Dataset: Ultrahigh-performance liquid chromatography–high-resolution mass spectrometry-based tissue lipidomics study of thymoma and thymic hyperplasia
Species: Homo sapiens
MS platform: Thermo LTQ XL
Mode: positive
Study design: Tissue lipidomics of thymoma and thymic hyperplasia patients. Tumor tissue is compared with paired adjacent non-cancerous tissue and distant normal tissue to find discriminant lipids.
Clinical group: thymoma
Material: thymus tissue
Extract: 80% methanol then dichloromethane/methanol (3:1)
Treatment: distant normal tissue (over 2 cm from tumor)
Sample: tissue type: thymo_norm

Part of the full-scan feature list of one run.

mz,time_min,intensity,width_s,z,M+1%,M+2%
880.632,2.66,3.8e3,14,1,51,-
409.308,2.66,3.3e3,8,-,-,-
528.496,2.68,4.2e3,9,-,-,-
127.086,2.68,3.0e3,8,-,-,-
198.640,2.70,3.6e3,10,-,-,-
445.366,2.72,1.4e4,14,-,-,-
884.663,2.72,8.2e3,9,1,41,-
283.299,2.72,5.1e3,10,1,29,-
640.534,2.74,2.4e4,9,1,29,-
516.423,2.74,1.4e4,18,1,29,-
111.055,2.74,5.3e3,188,-,-,-
240.268,2.76,1.7e4,8,1,11,-
201.008,2.76,8.0e3,143,-,-,-
241.252,2.76,7.9e3,8,-,-,-
196.749,2.76,4.7e3,9,-,-,-
188.128,2.76,3.3e3,20,-,-,-
196.746,2.78,5.4e3,10,-,-,-
118.141,2.78,3.1e3,46,-,-,-
834.582,2.79,8.2e3,23,1,58,-
774.562,2.81,1.4e4,9,1,44,-
488.392,2.83,4.0e3,19,-,-,-
198.645,2.83,2.9e3,20,-,-,-
816.571,2.85,9.1e3,22,1,52,-
596.507,2.87,2.0e4,10,1,31,-
772.546,2.91,3.4e4,10,1,40,-
792.563,2.91,9.9e3,20,-,-,-
475.355,2.91,6.5e3,9,1,28,-
152.070,2.91,3.1e3,8,-,-,-
682.360,2.91,3.0e3,16,-,-,-
196.748,2.93,5.8e3,9,-,-,-
415.297,2.93,2.9e3,7,-,-,-
649.659,2.94,4.3e4,6,1,32,6
312.325,2.94,1.5e4,8,1,14,-
840.638,2.94,5.7e3,9,1,48,-
800.576,2.94,4.3e3,11,1,36,-
624.538,2.94,3.0e3,10,-,-,-
514.366,2.94,3.0e3,10,-,-,-
123.055,2.96,5.6e4,25,-,-,-
355.367,2.96,1.4e4,8,1,21,-
447.377,2.96,3.7e3,11,-,-,-
